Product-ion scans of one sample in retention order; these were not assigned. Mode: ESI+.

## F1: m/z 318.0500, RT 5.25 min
strong (>30%): 286.0241 318.0506
medium (5-30%): 258.0293
weak (<5%): 287.0273

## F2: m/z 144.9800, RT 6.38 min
strong (>30%): 121.9662
medium (5-30%): 62.9296 103.9556 144.9823

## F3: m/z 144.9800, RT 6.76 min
strong (>30%): 121.9663
medium (5-30%): 62.9296 103.9557 144.9823

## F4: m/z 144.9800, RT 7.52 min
strong (>30%): 121.9662
medium (5-30%): 62.9295 103.9556 144.9823

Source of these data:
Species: Homo sapiens
MS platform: Q Exactive
Sample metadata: method: C18 positive ESI, Q Exactive; clinical group: healthy; material: urine; extract: methanol
Project: Amerindians UrbanizationGradient
Tags: feces, urine, skin, urban
Repository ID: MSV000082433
